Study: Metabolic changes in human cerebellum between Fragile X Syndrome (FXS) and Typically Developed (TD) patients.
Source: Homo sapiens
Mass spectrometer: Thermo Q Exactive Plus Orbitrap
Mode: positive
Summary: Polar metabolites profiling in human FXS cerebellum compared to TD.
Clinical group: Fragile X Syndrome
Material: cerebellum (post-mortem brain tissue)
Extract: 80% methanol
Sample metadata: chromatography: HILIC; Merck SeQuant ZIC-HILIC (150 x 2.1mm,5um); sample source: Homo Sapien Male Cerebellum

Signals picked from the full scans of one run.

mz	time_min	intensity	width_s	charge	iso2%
287.081	6.37	1.9e4	9	-	-
192.138	6.37	1.8e4	9	-	-
316.175	6.37	1.6e4	13	-	-
212.106	6.39	9.4e4	151	-	-
146.027	6.39	2.9e4	13	-	-
113.112	6.39	2.8e4	35	-	-
295.129	6.39	2.5e4	22	-	-
150.092	6.39	2.1e4	25	-	-
186.160	6.42	2.3e4	18	-	-
134.081	6.44	3.7e4	16	-	-
198.185	6.44	2.3e4	32	-	-
73.077	6.44	2.2e4	9	-	-
124.076	6.44	2.1e4	19	-	-
183.102	6.44	2.1e4	34	-	-
128.082	6.44	1.8e4	16	-	-
437.345	6.44	1.7e4	13	-	-
119.957	6.44	1.7e4	12	-	-
198.099	6.47	3.4e4	10	-	-
796.540	6.47	2.3e4	18	-	-
175.023	6.49	4.1e4	12	-	-
257.057	6.49	2.6e4	9	-	-
334.172	6.49	2.6e4	10	-	-
170.129	6.49	2.5e4	53	-	-
260.053	6.49	2.1e4	18	-	-
211.169	6.49	2.1e4	29	-	-
123.079	6.49	1.9e4	28	-	-
478.196	6.52	4.7e4	7	-	-
216.123	6.52	4.1e4	42	-	-
258.054	6.52	4.0e4	12	-	-
118.082	6.52	3.5e4	7	-	-
122.077	6.52	3.2e4	22	-	-
122.078	6.52	3.0e4	13	-	-
162.050	6.52	2.7e4	7	-	-
160.108	6.54	1.6e5	129	-	-
256.059	6.54	1.1e5	15	-	-
124.087	6.54	6.9e4	12	-	-
251.070	6.54	6.2e4	13	-	-
266.013	6.54	4.2e4	78	-	-
255.025	6.54	4.1e4	15	-	-
171.033	6.54	3.3e4	9	-	-
175.071	6.54	3.1e4	10	-	-
153.091	6.54	2.0e4	7	-	-
257.124	6.57	6.1e4	22	-	-
288.203	6.57	5.6e4	15	-	-
193.095	6.57	2.5e4	18	-	-
300.906	6.59	2.9e4	13	-	-
206.083	6.59	2.9e4	72	-	-
114.980	6.59	2.7e4	23	-	-
684.202	6.59	2.2e4	12	-	-
171.110	6.59	2.1e4	9	-	-
203.103	6.61	4.6e4	20	-	-
306.081	6.61	4.6e4	9	-	-
270.144	6.61	3.7e4	19	-	-
144.066	6.61	2.1e4	13	-	-
229.236	6.61	1.7e4	10	-	-
284.099	6.64	1.3e5	13	-	-
152.057	6.64	9.9e4	16	-	-
246.108	6.64	5.5e4	12	-	-
124.087	6.64	5.2e4	16	-	-
212.033	6.64	2.8e4	89	-	-
152.107	6.64	2.3e4	16	-	-
224.112	6.64	2.2e4	10	-	-
260.197	6.66	8.5e4	15	-	-
134.081	6.66	4.1e4	13	-	-
307.949	6.66	3.6e4	137	-	-
221.113	6.69	4.6e4	26	-	-
199.011	6.69	3.2e4	155	-	-
256.263	6.69	2.2e4	9	-	-
127.123	6.71	3.7e4	57	-	-
155.107	6.71	2.6e4	18	-	-
133.101	6.71	2.5e4	72	-	-
308.007	6.71	2.2e4	12	-	-
182.104	6.74	1.5e5	9	-	-
148.097	6.74	1.5e5	69	-	-
185.165	6.74	1.4e5	10	-	-
224.128	6.74	1.3e5	95	-	-
183.149	6.74	1.3e5	7	-	-
214.099	6.74	1.2e5	135	-	-
157.097	6.74	1.2e5	13	-	-
212.085	6.74	1.2e5	91	-	-
708.485	6.74	1.1e5	301	1	-
134.118	6.74	1.0e5	7	-	-
150.058	6.74	1.0e5	9	-	-
212.212	6.74	9.9e4	6	-	-
144.102	6.74	9.2e4	10	-	-
133.097	6.74	6.6e4	91	-	-
160.181	6.74	5.3e4	16	-	-
198.124	6.74	4.4e4	19	-	-
150.113	6.74	4.3e4	13	-	-
212.081	6.74	4.1e4	69	-	-
126.128	6.74	4.0e4	51	-	-
231.134	6.74	3.9e4	50	-	-
183.186	6.74	3.5e4	16	-	-
154.134	6.74	3.3e4	110	-	-
533.442	6.74	3.1e4	9	-	-
380.337	6.74	2.9e4	48	-	-
112.100	6.74	2.9e4	31	-	-
116.064	6.74	2.8e4	15	-	-
212.165	6.74	2.7e4	13	-	-
185.129	6.74	2.5e4	16	-	-
